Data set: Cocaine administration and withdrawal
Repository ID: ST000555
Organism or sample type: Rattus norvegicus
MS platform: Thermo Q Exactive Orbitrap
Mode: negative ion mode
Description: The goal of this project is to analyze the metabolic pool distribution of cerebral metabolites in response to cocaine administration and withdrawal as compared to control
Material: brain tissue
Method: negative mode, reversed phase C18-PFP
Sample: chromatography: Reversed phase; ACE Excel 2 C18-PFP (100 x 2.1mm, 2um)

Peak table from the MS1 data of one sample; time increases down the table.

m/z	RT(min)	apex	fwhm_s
540.2	5.95	1.4e4	3
999.5	5.95	1.4e4	3
847.8	5.95	1.2e4	4
627.0	5.95	1.1e4	3
357.4	5.95	9.9e3	3
530.2	5.95	9.3e3	3
932.3	5.95	8.9e3	8
602.3	5.95	7.8e3	15
844.2	5.95	6.5e3	10
550.6	5.95	6.1e3	7
352.8	5.96	3.2e4	2
891.3	5.96	2.9e4	11
661.7	5.96	2.6e4	9
309.4	5.96	1.8e4	3
919.5	5.96	1.4e4	9
341.3	5.96	1.2e4	3
745.6	5.96	1.1e4	7
937.0	5.96	1.1e4	4
893.3	5.96	8.4e3	7
228.3	5.96	7.6e3	9
474.9	5.96	7.0e3	8
593.3	5.96	6.8e3	5
613.1	5.96	6.4e3	2
726.5	5.96	5.7e3	4
980.2	5.96	2.3e4	4
829.7	5.96	1.7e4	4
848.6	5.96	1.6e4	6
720.7	5.96	1.4e4	3
733.9	5.96	1.4e4	3
945.9	5.96	1.3e4	2
959.6	5.96	1.3e4	4
157.1	5.96	1.2e4	3
451.5	5.96	7.9e3	3
681.7	5.96	7.9e3	2
242.3	5.96	6.8e3	10
220.9	5.96	6.4e3	6
512.5	5.96	6.4e3	8
498.3	5.96	6.1e3	5
710.3	5.96	5.8e3	4
396.8	5.97	3.1e4	3
912.6	5.97	2.2e4	4
115.0	5.97	1.9e4	41
988.9	5.97	1.2e4	3
826.8	5.97	9.3e3	11
880.4	5.97	9.1e3	6
935.7	5.97	9.0e3	3
638.9	5.97	7.1e3	9
784.6	5.97	6.8e3	3
905.2	5.98	2.3e4	4
987.0	5.98	2.0e4	4
887.4	5.98	1.8e4	14
819.1	5.98	1.7e4	5
676.6	5.98	1.5e4	8
886.3	5.98	1.4e4	10
988.3	5.98	1.3e4	6
703.3	5.98	1.3e4	7
765.6	5.98	1.0e4	3
824.7	5.98	1.0e4	3
933.2	5.98	9.6e3	6
781.4	5.98	9.5e3	7
273.1	5.98	9.1e3	8
735.2	5.98	8.8e3	3
541.6	5.98	8.0e3	3
792.8	5.98	7.8e3	2
637.7	5.98	6.3e3	4
539.6	5.98	6.1e3	8
890.3	5.98	3.6e4	17
692.7	5.98	2.4e4	25
419.4	5.98	2.4e4	4
849.7	5.98	1.8e4	11
704.4	5.98	1.6e4	5
199.2	5.98	1.6e4	6
719.6	5.98	1.6e4	5
955.6	5.98	1.5e4	7
963.3	5.98	1.3e4	4
772.7	5.98	1.2e4	3
398.6	5.98	1.2e4	2
679.5	5.98	1.1e4	7
995.1	5.98	9.5e3	4
993.1	5.98	8.7e3	8
756.6	5.98	8.4e3	6
712.5	5.98	8.1e3	4
621.5	5.98	7.3e3	2
825.1	5.98	6.8e3	5
201.1	5.98	6.5e3	9
425.3	5.98	6.1e3	6
308.4	5.98	6.1e3	3
523.4	5.98	6.0e3	4
801.9	5.98	5.7e3	5
395.4	5.99	3.8e4	5
299.3	5.99	3.5e4	2
658.8	5.99	3.4e4	16
847.5	5.99	2.7e4	4
913.3	5.99	1.8e4	6
418.6	5.99	1.7e4	3
732.4	5.99	1.3e4	4
734.5	5.99	1.3e4	5
982.7	5.99	1.3e4	6
405.4	5.99	1.3e4	5
473.2	5.99	1.1e4	4
671.3	5.99	1.1e4	6
993.7	5.99	1.0e4	5
374.4	5.99	9.6e3	3
348.5	5.99	9.6e3	6
389.2	5.99	9.3e3	9
375.3	5.99	8.6e3	5
413.1	5.99	7.4e3	6
335.2	5.99	7.0e3	6
970.5	5.99	6.5e3	4
513.2	5.99	6.2e3	3
803.6	5.99	5.7e3	3
904.2	6.00	3.1e4	11
958.5	6.00	2.7e4	3
834.8	6.00	2.7e4	5
930.3	6.00	2.4e4	5
923.3	6.00	1.3e4	3
795.5	6.00	1.3e4	3
925.4	6.00	1.2e4	6
870.9	6.00	1.1e4	3
917.7	6.00	1.1e4	9
95.0	6.00	1.1e4	11
991.8	6.00	9.8e3	5
460.6	6.00	9.6e3	9
437.3	6.00	8.7e3	3
755.6	6.00	8.4e3	5
451.4	6.00	8.0e3	7
620.7	6.00	7.5e3	9
907.0	6.00	7.4e3	5
997.5	6.00	7.2e3	15
475.6	6.00	6.4e3	3
736.2	6.00	5.9e3	5
751.5	6.00	5.9e3	9
839.5	6.00	5.7e3	5
501.3	6.00	5.7e3	5
898.2	6.00	2.3e4	4
601.2	6.00	1.8e4	6
619.4	6.00	1.4e4	8
796.2	6.00	1.4e4	8
794.5	6.00	1.4e4	8
972.0	6.00	1.2e4	4
943.3	6.00	1.2e4	3
842.1	6.00	1.0e4	7
910.2	6.00	9.3e3	4
990.3	6.01	2.0e4	5
918.6	6.01	1.7e4	10
435.4	6.01	1.3e4	4
741.9	6.01	1.2e4	3
709.5	6.01	1.1e4	3
498.7	6.01	1.0e4	3
668.5	6.01	9.9e3	3
828.9	6.01	9.5e3	7
880.9	6.01	9.3e3	2
753.2	6.01	8.9e3	4
365.4	6.01	8.7e3	4
507.1	6.01	8.6e3	5
436.4	6.01	7.5e3	10
785.5	6.01	7.5e3	18
779.1	6.01	7.4e3	6
628.5	6.01	7.3e3	5
372.2	6.01	6.7e3	3
578.8	6.01	5.7e3	3
566.6	6.02	4.0e4	3
687.8	6.02	2.4e4	2
595.4	6.02	2.2e4	6
662.7	6.02	1.8e4	4
556.3	6.02	1.6e4	2
452.4	6.02	1.6e4	3
683.5	6.02	1.5e4	4
250.5	6.02	1.4e4	2
605.0	6.02	1.3e4	6
823.5	6.02	1.3e4	3
837.8	6.02	1.0e4	3
535.3	6.02	8.5e3	5
622.3	6.02	8.4e3	3
722.0	6.02	7.2e3	5
624.0	6.02	6.3e3	7
979.9	6.02	3.8e4	4
435.1	6.02	3.2e4	4
794.9	6.02	2.7e4	3
793.9	6.02	1.4e4	6
952.3	6.02	1.4e4	2
605.3	6.02	1.3e4	8
606.3	6.02	1.2e4	4
667.5	6.02	1.1e4	3
686.8	6.02	1.1e4	3
426.6	6.02	1.1e4	4
363.4	6.02	9.6e3	4
600.7	6.02	8.5e3	9
678.5	6.02	7.4e3	4
249.2	6.02	7.1e3	8
499.5	6.02	7.0e3	2
553.7	6.02	6.5e3	7
998.5	6.02	6.5e3	5
868.7	6.02	6.4e3	4
311.4	6.03	4.1e4	4
634.8	6.03	3.3e4	11
834.5	6.03	2.4e4	4
883.4	6.03	1.8e4	7
665.1	6.03	1.7e4	2
370.5	6.03	1.4e4	3
